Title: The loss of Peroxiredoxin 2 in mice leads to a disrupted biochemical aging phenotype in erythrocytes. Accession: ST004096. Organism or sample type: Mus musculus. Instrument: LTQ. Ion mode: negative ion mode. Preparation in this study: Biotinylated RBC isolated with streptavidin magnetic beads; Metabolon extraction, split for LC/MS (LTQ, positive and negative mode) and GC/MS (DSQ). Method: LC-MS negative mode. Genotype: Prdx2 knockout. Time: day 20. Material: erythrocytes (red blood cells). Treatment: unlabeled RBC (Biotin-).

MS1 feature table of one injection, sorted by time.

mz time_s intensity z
303.2 223 1.1e3 -
311.2 223 2.3e3 -
300.3 223 1.4e3 -
266.9 224 2.0e3 -
372.7 224 1.8e3 -
476.2 224 1.2e3 -
412.5 224 1.1e3 -
460.9 224 1.1e3 -
314.1 224 1.1e3 -
384.5 224 1.0e3 -
418.5 225 2.2e3 -
326.6 225 2.2e3 -
252.2 225 1.4e3 -
309.3 225 1.3e3 -
373.6 225 1.1e3 -
218.2 225 1.1e3 -
286.6 225 2.4e3 -
456.5 225 1.7e3 -
358.9 225 1.4e3 -
280.4 226 1.5e3 -
447.0 226 1.5e3 -
375.4 226 1.2e3 -
448.1 226 1.1e3 -
482.2 226 1.1e3 -
156.2 226 1.7e3 -
497.2 226 1.2e3 -
314.5 226 1.1e3 -
327.5 227 1.5e3 -
216.5 227 1.1e3 -
449.8 227 1.1e3 -
266.4 227 1.7e3 -
160.0 227 1.2e3 -
237.1 227 1.1e3 -
363.5 227 1.0e3 -
258.8 228 1.2e3 -
612.0 228 1.1e3 -
301.1 228 2.5e3 1
590.2 228 1.3e3 -
395.1 228 1.2e3 -
245.9 228 1.0e3 -
120.3 229 3.2e3 -
327.1 229 1.6e3 -
454.0 229 1.2e3 -
226.1 229 1.1e3 -
500.2 229 3.0e3 1
390.2 229 1.3e3 -
573.8 229 1.2e3 1
342.4 229 1.2e3 -
204.1 229 2.2e3 -
250.2 229 1.9e3 -
344.2 229 1.6e3 -
272.3 229 1.6e3 -
604.0 229 1.3e3 -
386.8 229 1.2e3 -
426.8 229 1.1e3 -
329.5 230 1.5e3 -
476.6 230 1.3e3 -
344.9 230 1.1e3 -
589.8 230 1.1e3 -
230.0 230 2.5e3 -
549.2 230 1.3e3 1
514.5 230 1.2e3 -
324.7 230 1.1e3 -
522.2 230 1.1e3 -
362.8 230 1.0e3 -
222.2 231 1.2e3 -
501.1 231 1.2e3 -
274.1 231 1.2e3 -
252.6 231 1.1e3 -
396.0 231 1.3e3 -
437.7 231 1.1e3 -
396.5 232 1.6e3 -
403.1 232 1.4e3 -
313.1 232 5.2e3 -
376.2 233 1.1e3 -
480.4 233 1.1e3 -
228.3 233 4.7e3 -
272.9 234 1.6e3 -
392.6 234 1.5e3 -
298.4 234 1.3e3 -
438.1 234 1.2e3 -
224.2 234 1.1e3 -
315.5 234 1.0e3 -
345.5 234 1.0e3 -
266.9 234 1.9e3 -
484.5 234 1.7e3 -
417.8 234 1.6e3 -
476.3 234 1.6e3 -
474.7 234 1.3e3 -
499.8 234 1.1e3 -
309.2 234 1.0e3 -
400.9 235 1.7e3 -
398.7 235 1.2e3 -
424.6 235 1.1e3 -
446.3 235 1.1e3 -
258.4 235 1.0e3 -
312.3 235 2.6e3 -
502.9 235 1.2e3 -
349.9 235 1.2e3 -
402.9 235 1.0e3 -
